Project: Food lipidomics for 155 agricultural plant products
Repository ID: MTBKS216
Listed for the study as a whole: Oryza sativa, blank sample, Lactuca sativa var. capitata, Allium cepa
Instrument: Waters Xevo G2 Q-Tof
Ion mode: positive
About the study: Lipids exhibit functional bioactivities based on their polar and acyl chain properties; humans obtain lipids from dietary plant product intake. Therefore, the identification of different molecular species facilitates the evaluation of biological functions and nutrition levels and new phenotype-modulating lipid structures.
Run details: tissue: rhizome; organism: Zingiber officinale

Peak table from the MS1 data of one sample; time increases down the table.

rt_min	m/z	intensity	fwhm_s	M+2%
0.04	111.089	6.0e2	2	-
0.08	149.928	4.8e2	3	-
0.08	146.978	3.5e2	1	-
0.10	170.131	6.5e2	1	-
0.10	144.985	4.7e2	3	-
0.11	147.926	4.5e2	3	-
0.12	197.001	7.6e2	3	-
0.12	149.932	5.2e2	4	-
0.13	149.924	5.0e2	1	-
0.14	188.959	5.9e2	6	-
0.15	171.152	6.1e2	3	-
0.16	170.129	6.3e2	1	-
0.18	182.984	4.4e2	4	-
0.19	149.930	7.6e2	3	-
0.21	171.147	6.9e2	13	-
0.22	147.928	5.2e2	11	-
0.23	365.109	3.3e2	1	-
0.24	488.141	1.1e3	3	-
0.24	385.128	9.5e2	3	-
0.24	145.048	7.5e2	4	-
0.24	116.071	5.4e2	1	-
0.26	104.107	1.3e3	3	-
0.26	197.083	5.6e2	3	-
0.29	408.203	1.8e3	7	-
0.29	353.135	1.5e3	10	-
0.29	221.118	1.1e3	11	-
0.29	153.055	1.0e3	10	-
0.29	499.136	6.6e2	7	-
0.29	467.252	6.5e2	17	-
0.29	195.069	6.5e2	14	-
0.29	482.233	6.4e2	7	-
0.29	519.160	5.3e2	5	-
0.33	345.170	1.7e3	11	-
0.33	167.072	1.6e3	14	-
0.33	233.116	1.5e3	9	-
0.33	147.076	1.4e3	12	-
0.33	203.108	1.3e3	11	-
0.33	171.137	1.1e3	15	-
0.33	423.213	5.2e2	8	-
0.33	360.179	5.0e2	13	-
0.33	123.046	3.4e2	13	-
0.37	315.159	1.6e3	13	-
0.37	303.195	1.4e3	11	-
0.37	342.178	1.4e3	9	-
0.37	490.222	1.3e3	11	-
0.37	476.209	9.8e2	11	-
0.37	311.185	5.3e2	14	-
0.37	155.144	4.7e2	23	-
0.40	514.213	9.1e2	9	-
0.40	137.135	7.0e2	17	-
0.40	151.113	7.0e2	11	-
0.40	131.052	6.0e2	23	-
0.44	379.210	1.1e3	13	-
0.47	171.140	6.9e2	11	-
0.47	662.349	6.3e2	11	-
0.51	227.144	1.4e3	11	-
0.51	456.253	1.2e3	9	-
0.51	595.384	1.2e3	9	-
0.51	278.123	1.2e3	19	-
0.51	189.094	1.1e3	17	-
0.51	369.173	9.0e2	15	-
0.51	339.121	6.8e2	13	-
0.51	219.171	6.6e2	17	-
0.51	586.358	5.5e2	11	-
0.51	175.076	4.9e2	19	-
0.58	273.185	1.7e3	9	-
0.58	229.160	1.7e3	13	-
0.58	263.195	1.4e3	17	-
0.58	257.174	8.9e2	19	-
0.58	245.152	3.8e2	11	-
0.62	309.207	1.3e3	15	-
0.62	450.297	3.8e2	21	-
0.65	137.005	6.0e2	17	-
0.65	147.117	5.1e2	23	-
0.65	277.025	4.9e2	15	-
0.65	276.970	4.3e2	19	-
0.68	695.372	1.9e3	11	-
0.68	221.189	7.6e2	25	-
0.68	438.261	4.1e2	17	-
0.72	438.276	1.0e3	17	-
0.72	443.099	7.9e2	17	-
0.72	445.099	6.9e2	13	-
0.72	107.087	5.4e2	19	-
0.75	303.233	1.7e3	13	-
0.75	269.201	1.4e3	17	-
0.75	205.196	5.5e2	15	-
0.79	275.119	1.1e3	15	-
0.79	320.197	1.0e3	21	-
0.79	189.091	7.6e2	9	-
0.79	205.122	4.7e2	11	-
0.83	201.165	1.7e3	34	-
0.83	409.272	1.2e3	9	-
0.83	152.078	8.0e2	19	-
0.83	651.349	4.3e2	15	-
0.86	429.276	1.7e3	21	-
0.86	288.290	7.6e2	13	-
0.86	197.154	4.8e2	6	-
0.86	692.347	3.7e2	11	-
0.86	462.320	3.4e2	13	-
0.89	219.175	1.0e3	44	-
0.89	611.357	7.0e2	12	-
0.93	425.272	4.6e2	21	-
0.96	508.284	1.4e3	12	-
0.96	287.237	4.7e2	19	-
1.00	473.316	6.1e2	11	-
1.04	432.288	1.0e3	13	-
1.04	645.405	9.9e2	13	-
1.04	646.362	8.5e2	15	-
1.04	373.198	8.0e2	9	-
1.04	117.091	8.0e2	23	-
1.04	609.345	6.4e2	17	-
1.04	313.241	6.3e2	11	-
1.04	159.119	5.4e2	17	-
1.04	470.255	4.0e2	11	-
1.07	289.180	1.9e3	29	-
1.07	569.344	1.7e3	11	-
1.07	443.272	1.3e3	15	-
1.07	317.213	1.2e3	17	-
1.07	343.225	7.3e2	10	-
1.07	355.149	7.1e2	21	-
1.07	352.253	5.9e2	13	-
1.07	446.304	5.3e2	13	-
1.11	604.386	1.6e3	11	-
1.11	145.028	1.1e3	15	-
1.11	267.213	1.0e3	15	-
1.14	567.332	1.8e3	13	-
1.14	585.337	7.7e2	10	-
1.14	169.159	7.7e2	8	-
1.14	410.288	6.8e2	10	-
1.14	444.291	6.2e2	17	-
1.14	241.122	5.9e2	8	-
1.14	147.932	4.7e2	13	-
1.14	147.043	4.2e2	21	-
1.17	396.271	1.9e3	21	-
1.17	191.180	1.4e3	10	-
1.17	528.349	6.7e2	10	-
1.17	445.280	5.0e2	23	-
1.21	257.225	1.1e3	17	-
1.21	644.339	8.4e2	13	-
1.21	338.270	7.2e2	13	-
1.21	235.204	5.8e2	21	-
1.21	189.129	5.4e2	21	-
1.21	573.318	3.6e2	15	-
1.25	191.177	2.0e3	15	-
1.25	231.137	1.8e3	9	-
1.25	485.285	1.4e3	21	-
1.25	119.085	1.2e3	9	-
1.25	385.285	1.0e3	15	-
1.25	217.123	9.7e2	13	-
1.25	177.163	8.6e2	17	-
1.25	147.118	7.5e2	11	-
1.25	277.214	7.2e2	11	-
1.25	204.184	6.2e2	32	-
1.25	241.195	4.8e2	21	-
1.25	290.183	4.8e2	11	-
1.25	170.129	4.3e2	55	-
1.25	190.958	3.4e2	13	-
1.28	271.206	1.7e3	19	-
1.28	265.194	1.4e3	13	-
1.28	372.247	1.4e3	17	-
1.28	163.149	1.3e3	19	-
1.28	149.132	1.3e3	17	-
1.28	400.282	1.1e3	14	-
1.28	175.148	5.8e2	15	-
1.28	133.101	5.7e2	17	-
1.28	149.930	5.4e2	34	-
1.28	147.929	5.0e2	16	-
1.28	159.114	4.7e2	8	-
1.28	648.403	4.4e2	9	-
1.28	145.101	4.4e2	11	-
1.28	668.377	3.8e2	15	-
1.28	188.958	3.6e2	23	-
1.28	191.072	3.5e2	17	-
1.32	301.258	1.2e3	8	-
1.32	402.268	1.2e3	29	-
1.32	229.195	1.2e3	12	-
1.32	187.112	1.1e3	11	-
1.32	155.143	1.0e3	21	-
1.32	123.117	1.0e3	15	-
1.32	271.213	7.7e2	23	-
1.32	569.354	7.6e2	8	-
1.32	271.200	7.3e2	19	-
1.35	147.080	1.9e3	13	-
1.35	329.248	1.5e3	12	-
1.35	257.189	1.2e3	16	-
1.35	725.491	1.0e3	8	-
1.35	109.102	9.6e2	17	-
1.35	403.270	7.1e2	17	-
1.35	339.234	6.3e2	16	-
1.35	253.193	5.5e2	14	-
1.35	343.268	4.9e2	15	-
1.35	631.380	4.0e2	18	-
1.35	369.170	3.5e2	10	-
1.39	293.175	5.2e2	15	-
1.42	305.174	1.7e3	12	-
1.42	549.327	1.6e3	7	-
1.42	371.268	1.6e3	10	-
1.42	591.331	6.7e2	9	-
1.42	471.309	6.7e2	19	-
1.42	652.373	5.3e2	13	-
